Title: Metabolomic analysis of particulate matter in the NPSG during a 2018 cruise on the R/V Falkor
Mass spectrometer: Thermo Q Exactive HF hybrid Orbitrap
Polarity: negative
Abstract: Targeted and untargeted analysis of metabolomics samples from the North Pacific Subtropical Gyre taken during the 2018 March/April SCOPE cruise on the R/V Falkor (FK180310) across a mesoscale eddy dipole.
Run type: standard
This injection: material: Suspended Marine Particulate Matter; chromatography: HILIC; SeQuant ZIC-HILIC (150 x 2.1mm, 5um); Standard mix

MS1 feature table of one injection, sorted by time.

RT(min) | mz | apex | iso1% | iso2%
6.52 | 96.911 | 1.0e5 | - | -
6.53 | 111.019 | 1.7e5 | - | -
6.55 | 256.947 | 1.0e5 | - | -
6.55 | 168.004 | 1.0e5 | - | -
6.55 | 146.024 | 9.7e4 | - | -
6.56 | 178.071 | 2.4e5 | - | -
6.56 | 116.071 | 2.3e5 | - | -
6.58 | 172.062 | 2.2e5 | - | -
6.58 | 175.061 | 2.2e5 | - | -
6.58 | 121.040 | 1.5e5 | - | -
6.58 | 138.030 | 7.4e4 | - | -
6.59 | 177.077 | 2.8e5 | - | -
6.59 | 75.008 | 1.3e5 | - | -
6.59 | 149.046 | 1.1e5 | - | -
6.59 | 119.024 | 8.9e4 | - | -
6.59 | 214.080 | 7.2e4 | - | -
6.60 | 275.114 | 1.2e5 | - | -
6.60 | 220.179 | 8.4e4 | - | -
6.62 | 202.073 | 1.3e5 | - | -
6.62 | 127.050 | 8.6e4 | - | -
6.63 | 131.035 | 4.6e5 | - | -
6.63 | 186.078 | 2.9e5 | - | -
6.63 | 61.027 | 2.4e5 | - | -
6.63 | 100.039 | 1.6e5 | - | -
6.63 | 162.066 | 1.4e5 | - | -
6.63 | 213.089 | 1.2e5 | - | -
6.63 | 375.203 | 1.0e5 | - | -
6.65 | 196.866 | 1.1e5 | - | -
6.66 | 61.005 | 1.5e5 | - | -
6.66 | 60.978 | 1.4e5 | - | -
6.66 | 101.034 | 7.5e4 | - | -
6.68 | 102.055 | 1.4e5 | - | -
6.68 | 135.030 | 9.3e4 | - | -
6.69 | 266.090 | 2.1e5 | - | -
6.69 | 113.060 | 9.1e4 | - | -
6.71 | 68.013 | 4.3e5 | - | -
6.72 | 134.960 | 2.9e5 | - | -
6.72 | 158.007 | 9.2e4 | - | -
6.72 | 239.140 | 8.2e4 | - | -
6.74 | 60.869 | 4.6e5 | - | -
